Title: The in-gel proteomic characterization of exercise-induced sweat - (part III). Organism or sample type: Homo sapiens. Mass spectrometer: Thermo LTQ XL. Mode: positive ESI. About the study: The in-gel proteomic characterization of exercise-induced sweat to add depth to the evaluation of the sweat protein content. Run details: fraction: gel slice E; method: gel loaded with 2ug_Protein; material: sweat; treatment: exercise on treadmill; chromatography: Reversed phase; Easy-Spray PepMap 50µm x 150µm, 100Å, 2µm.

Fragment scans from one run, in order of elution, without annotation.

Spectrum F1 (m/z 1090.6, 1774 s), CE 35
strong (>30%): 1072.6 761.6
medium (5-30%): 1073.7 961.6
weak (<5%): 744.6

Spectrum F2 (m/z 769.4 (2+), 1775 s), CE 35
strong (>30%): 1363.7 962.7 961.6 761.6 760.8 751.7 723.5 577.3
medium (5-30%): 1382.7 1381.7 1365.8 1364.8 1336.7 1335.6 1207.7 923.5 762.7 752.6 750.4 749.3 747.6 744.5 740.2 739.4 724.5 650.6 649.8 648.5 627.5 620.4 605.4 578.3 565.3 549.3 492.5 430.3

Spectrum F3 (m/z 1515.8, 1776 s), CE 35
strong (>30%): 1498.8 1497.9 961.5 761.5
medium (5-30%): 1481.9 1455.9 1341.6 1276.7 1213.6 1114.6 1090.6 951.6 744.5
weak (<5%): 1481.0 1471.9 1470.8 1455.2 1437.6 1359.7 1323.7 1195.6 1072.7 933.6 890.6 872.6 809.5 755.5 743.8 737.3 719.5 701.6 666.4 626.4 587.3 565.4 537.4

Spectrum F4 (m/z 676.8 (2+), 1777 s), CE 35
strong (>30%): 1206.6 1093.6 1075.6 992.5 881.5 863.5 732.4 668.1 472.3
medium (5-30%): 1224.7 1207.7 1189.6 1188.6 1178.6 1162.6 1125.5 1094.7 1076.6 1049.6 993.6 882.5 864.5 768.4 733.4 660.0 659.3 655.1 621.4 585.4 581.1 538.3 490.3 473.4 361.3 344.0 260.2

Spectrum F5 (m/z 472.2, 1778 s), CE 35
strong (>30%): 400.3 357.2
medium (5-30%): 455.2 454.2 437.2 384.3 374.2 340.2 329.2 228.1 211.1
weak (<5%): 438.2 436.4 429.2 412.2 383.4 366.2 342.1 339.3 323.2 169.1

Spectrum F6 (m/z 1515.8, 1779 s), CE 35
strong (>30%): 1498.9 1497.9 961.6 761.5
medium (5-30%): 1455.6 1341.7 1276.7 1213.8 1114.6 1090.6 951.6 744.5
weak (<5%): 1482.0 1481.0 1471.8 1453.7 1437.8 1359.6 1358.8 1323.5 1213.1 1195.7 933.5 890.5 872.7 865.5 809.5 755.4 743.8 737.3 719.4 701.4 587.2 565.4 548.4 537.4

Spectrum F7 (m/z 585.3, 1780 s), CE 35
strong (>30%): 472.3
weak (<5%): 557.4

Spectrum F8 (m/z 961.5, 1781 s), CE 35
strong (>30%): 761.5
medium (5-30%): 944.6 744.5
weak (<5%): 943.6 743.8 659.3 587.3 548.4 459.2 360.1

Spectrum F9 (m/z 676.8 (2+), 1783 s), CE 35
strong (>30%): 1206.6 1093.6 1075.6 992.6 881.5 863.5 732.5 668.1 472.2
medium (5-30%): 1224.8 1207.7 1188.7 1178.7 1162.7 1125.6 1094.7 1076.7 1049.5 993.6 882.5 864.5 768.4 733.4 660.4 659.4 655.2 621.4 585.4 581.1 547.4 538.4 490.4 473.2 361.3 344.2 260.3

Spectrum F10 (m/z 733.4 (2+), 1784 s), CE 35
strong (>30%): 1118.5 989.6 909.4 860.6 717.4 705.5 704.5 616.5 585.4 557.4 472.2
medium (5-30%): 1291.5 1273.5 1231.8 1178.6 1160.6 1077.5 908.8 891.4 846.5 749.4 716.4 715.4 714.4 697.5 619.5 606.4 602.3 586.4 584.7 477.1 473.3 454.1 389.2 288.3
weak (<5%): 569.4

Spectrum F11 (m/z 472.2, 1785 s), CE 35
strong (>30%): 400.3 357.3
medium (5-30%): 455.3 454.4 437.3 384.3 374.2 340.2 329.2 228.1 211.1
weak (<5%): 438.2 436.6 429.2 412.2 383.4 342.2 339.4 323.2 169.1

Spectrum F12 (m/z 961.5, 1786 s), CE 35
strong (>30%): 761.5
medium (5-30%): 944.6 744.5
weak (<5%): 943.6 701.4 659.5 587.3 548.5 360.2

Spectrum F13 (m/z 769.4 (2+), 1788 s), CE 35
strong (>30%): 1364.8 1363.7 961.6 761.6 760.8 751.6 750.5 723.5 650.0 577.3
medium (5-30%): 1211.7 1096.7 962.7 911.5 813.4 762.6 759.8 752.5 749.4 747.3 740.1 739.4 733.4 724.5 622.4 620.4 606.6 604.3 594.4 578.4 549.3 509.2 491.2 408.2 361.2 279.1

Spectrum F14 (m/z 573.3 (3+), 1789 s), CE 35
strong (>30%): 696.6
medium (5-30%): 778.0 615.1 557.5 537.3 327.0 299.1
weak (<5%): 778.6 687.7 520.8

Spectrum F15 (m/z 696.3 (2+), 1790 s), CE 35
strong (>30%): 928.5 687.6 557.5
medium (5-30%): 1246.6 1245.6 1131.5 1113.5 985.5 984.5 966.4 929.6 855.5 813.4 742.4 678.8 657.0 650.5 615.1 579.3 561.3 549.0 537.3 519.4 408.3
weak (<5%): 1228.6 1114.6 967.4 856.4 837.4 814.4 505.4 464.3 446.3 428.3 279.1 261.3

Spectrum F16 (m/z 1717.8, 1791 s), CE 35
strong (>30%): 1699.7 1682.8 1589.7 1571.6 1457.6 1310.5 1181.5 1113.5 813.4
medium (5-30%): 1700.9 1681.8 1572.6 1554.7 1553.6 1439.6 1391.7 1292.6 1228.6 1163.5 1131.5 1096.6 1095.6 1068.5 984.4 967.4 928.5 905.3 887.4 855.4 853.5 790.3
weak (<5%): 1373.7 985.6 837.5 724.4 706.4

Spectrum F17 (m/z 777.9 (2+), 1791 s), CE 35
strong (>30%): 1294.5 1228.6 1147.6 1114.6 1113.6 1018.5 928.5 813.5 760.3 742.3 696.4 614.9 557.5 537.3 408.3 299.1
medium (5-30%): 1409.6 1408.6 1295.6 1229.7 1211.7 1148.7 1056.5 929.5 905.4 814.6 769.3 761.2 724.3 692.4 650.5 627.3 615.6 519.3 442.2 327.0

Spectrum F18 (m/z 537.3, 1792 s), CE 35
strong (>30%): 519.3
medium (5-30%): 408.3 261.1
weak (<5%): 520.3 502.4 501.5 373.2 226.1

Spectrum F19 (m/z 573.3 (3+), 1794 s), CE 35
strong (>30%): 697.1 696.5
medium (5-30%): 778.2 687.7 615.2 557.5 537.3 327.0 299.1
weak (<5%): 1068.5 779.1 650.4 408.3 300.2

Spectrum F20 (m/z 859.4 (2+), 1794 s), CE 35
strong (>30%): 1391.8 1310.6 1228.6 1181.5 1114.6 1113.6 928.5 813.5 778.2 696.6 299.2
medium (5-30%): 1572.8 1571.7 1458.7 1457.6 1392.8 1374.7 1311.6 1229.6 1182.6 929.5 905.4 887.5 850.6 842.6 841.9 814.5 688.2 687.5 650.4 605.1 557.5 537.3 519.3 408.2 327.2

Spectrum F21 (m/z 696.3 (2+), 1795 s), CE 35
strong (>30%): 928.5 687.6 557.3
medium (5-30%): 1246.6 1245.6 1131.5 1113.6 985.5 984.5 966.5 929.5 855.4 814.4 813.5 742.3 678.9 657.0 650.4 615.0 579.4 561.3 558.0 548.7 537.4 519.3 408.2
weak (<5%): 1132.6 856.6 837.4 529.0 505.4 464.2 446.3 428.2 283.2 261.2

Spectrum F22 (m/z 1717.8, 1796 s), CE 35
strong (>30%): 1700.8 1699.8 1572.7 1571.7 1457.6 1310.6 1181.5 1113.6 813.5
medium (5-30%): 1682.7 1681.7 1589.7 1554.8 1553.8 1439.6 1391.7 1310.0 1292.5 1228.7 1163.5 1131.6 1114.7 1096.6 1095.6 1068.5 985.5 984.5 968.5 967.5 928.5 905.4 887.4 855.4 853.4 790.3 706.4

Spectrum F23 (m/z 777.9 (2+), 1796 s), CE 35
strong (>30%): 1294.5 1228.7 1147.5 1114.7 1113.7 1018.6 928.5 813.5 769.1 760.7 742.3 696.6 615.5 614.8 557.5 537.3 408.4 299.1
medium (5-30%): 1409.6 1408.7 1295.7 1229.8 1211.7 1148.6 1056.6 1019.6 929.6 905.5 814.4 760.1 724.3 650.4 627.3 606.1 519.2 442.2

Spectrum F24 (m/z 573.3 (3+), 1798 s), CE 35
strong (>30%): 696.6
medium (5-30%): 778.2 614.9 557.5 537.3 327.0 299.1
weak (<5%): 687.6

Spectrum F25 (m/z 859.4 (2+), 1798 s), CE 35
strong (>30%): 1457.6 1391.7 1310.5 1228.7 1181.6 1113.6 928.5 813.5 697.0 696.3 299.1
medium (5-30%): 1572.7 1571.7 1392.7 1374.7 1311.7 1229.7 1182.6 1114.6 1068.6 1056.6 929.5 905.4 887.4 842.2 841.6 790.4 777.9 687.6 650.4 605.3 557.4 537.4 519.3 408.2 327.0

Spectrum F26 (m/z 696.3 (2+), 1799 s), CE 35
strong (>30%): 928.4 557.5
medium (5-30%): 1246.6 1245.6 1131.5 1113.6 984.5 929.5 855.4 813.5 742.4 688.0 687.3 678.7 657.1 650.4 614.8 579.3 561.3 548.7 537.3 408.3
weak (<5%): 1114.6 985.5 967.5 966.5 837.3 814.5 679.5 577.3 519.3 505.5 464.2 428.2 261.1 226.0

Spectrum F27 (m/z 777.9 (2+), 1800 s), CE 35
strong (>30%): 1294.5 1228.6 1147.5 1113.5 1018.5 928.5 813.5 768.9 760.3 742.4 696.6 614.9 557.6 537.4 408.3 299.1
medium (5-30%): 1409.6 1408.6 1295.6 1229.7 1211.6 1148.7 1114.6 1056.6 1019.5 929.6 905.4 761.2 747.4 724.4 650.4 627.4 615.5 606.2 519.2 442.2

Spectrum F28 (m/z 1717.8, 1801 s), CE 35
strong (>30%): 1700.8 1699.8 1589.6 1572.6 1571.6 1457.6 1310.5 1181.6 1113.6 813.5
medium (5-30%): 1701.8 1682.7 1681.7 1554.7 1458.7 1439.7 1391.7 1292.7 1228.6 1182.6 1163.5 1131.5 1114.7 1096.6 1095.6 1068.6 984.4 967.5 928.5 905.4 887.5 855.5 853.4 790.3 742.3 706.4

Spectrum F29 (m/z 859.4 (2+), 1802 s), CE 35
strong (>30%): 1391.6 1310.5 1228.7 1113.7 928.5 813.4 696.5 299.1
medium (5-30%): 1572.7 1571.7 1457.7 1392.7 1373.7 1311.6 1229.7 1182.5 1181.5 1114.7 1068.5 1056.6 929.5 905.4 887.4 842.5 841.9 814.4 790.3 778.1 687.7 650.5 605.2 557.4 537.3 519.3 408.2 327.0

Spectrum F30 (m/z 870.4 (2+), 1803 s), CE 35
strong (>30%): 1332.6 1113.6 927.4 853.1 852.3 806.6 798.1 797.4 707.4 627.3
medium (5-30%): 1593.8 1479.7 1413.6 1396.8 1333.7 1268.6 1267.6 1250.7 1203.6 1135.6 1114.7 950.5 928.5 905.5 861.6 843.7 835.6 813.5 812.4 806.0 789.1 698.6 628.3 408.2 327.0 299.2

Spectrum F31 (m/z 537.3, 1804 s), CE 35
strong (>30%): 519.3
medium (5-30%): 502.2 408.2 261.1
weak (<5%): 520.3 484.3 373.1 226.1

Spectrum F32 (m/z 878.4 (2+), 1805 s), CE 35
strong (>30%): 860.7
medium (5-30%): 869.5 861.5 859.7 852.2 851.5 814.4 805.7 796.8
weak (<5%): 1151.5 1133.6 813.6 742.5 706.4 605.3 567.6

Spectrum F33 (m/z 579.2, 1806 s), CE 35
strong (>30%): 561.2
medium (5-30%): 543.3 517.2 464.1 446.1 398.3 301.1 283.2
weak (<5%): 562.2 544.4 500.3 482.4 428.3 416.2 279.1

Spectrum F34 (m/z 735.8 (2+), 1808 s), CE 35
strong (>30%): 1123.6 994.5 914.3 865.5 718.4 618.8 557.4
medium (5-30%): 1296.5 1278.5 1236.6 1183.6 1105.5 1082.4 976.6 896.4 719.5 717.3 707.5 692.5 626.5 609.6 608.4 606.2 604.2 588.2 477.2 475.2 460.3 459.1 449.2 389.3 372.4 348.0 288.2 243.1 235.0

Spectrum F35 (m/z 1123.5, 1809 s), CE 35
strong (>30%): 1105.5
medium (5-30%): 994.5 865.5 736.4
weak (<5%): 1106.6 1087.6 1079.5 1061.5 1013.6 847.6 557.4

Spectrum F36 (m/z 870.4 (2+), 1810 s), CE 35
strong (>30%): 853.1 852.3 806.5 797.8 707.5 627.3
medium (5-30%): 1593.7 1479.6 1413.7 1333.7 1332.6 1268.7 1267.6 1250.6 1216.7 1215.6 1203.6 1135.6 1114.8 1113.7 950.6 928.4 927.5 905.5 861.7 844.1 835.5 813.5 812.5 796.9 789.2 699.1 698.4 628.4 327.1 299.1

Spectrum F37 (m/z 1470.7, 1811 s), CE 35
strong (>30%): 1452.8 1426.8 1360.7 994.5 865.6 736.5
medium (5-30%): 1453.7 1452.2 1435.8 1435.0 1429.1 1428.5 1425.9 1409.6 1408.6 1392.6 1373.1 1342.8 1316.5 1278.8 1236.7 1123.6 976.6 865.0 847.3 719.4 718.3 717.3 626.4 609.5 557.4 540.5
weak (<5%): 1424.8 1399.4 1052.8 950.5

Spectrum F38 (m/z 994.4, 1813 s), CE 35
strong (>30%): 976.6 736.4
medium (5-30%): 977.7 975.9 950.5 929.6 865.5 864.9 847.5 557.3
weak (<5%): 965.5 961.7 959.5 958.6 953.7 952.7 948.6 932.4 921.7 920.9 912.2 884.5 866.7 848.6 802.3 784.2 719.4 718.4 689.4 671.3 626.3 588.2 541.9 540.4

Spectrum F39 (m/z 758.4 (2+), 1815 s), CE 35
strong (>30%): 1090.6 962.7 961.6 890.6 737.4 565.4 537.3
medium (5-30%): 1341.6 1277.8 1276.7 1213.6 1114.5 1091.8 951.5 891.7 749.6 744.5 743.4 738.4 727.4 720.4 719.3 666.4 626.3 608.3 566.4 555.3 509.2 426.2 422.1 408.2 402.3 387.2 360.2 351.2 303.1

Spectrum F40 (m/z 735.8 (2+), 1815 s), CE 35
strong (>30%): 1123.6 994.5 914.1 865.5 719.6 718.5 618.9 557.3
medium (5-30%): 1296.5 1236.7 1183.5 960.3 908.3 896.3 874.3 818.7 717.4 707.3 700.3 692.5 626.4 609.3 608.4 606.2 604.4 594.5 588.4 562.2 544.4 477.1 460.3 449.2 431.4 389.2 348.0 288.2
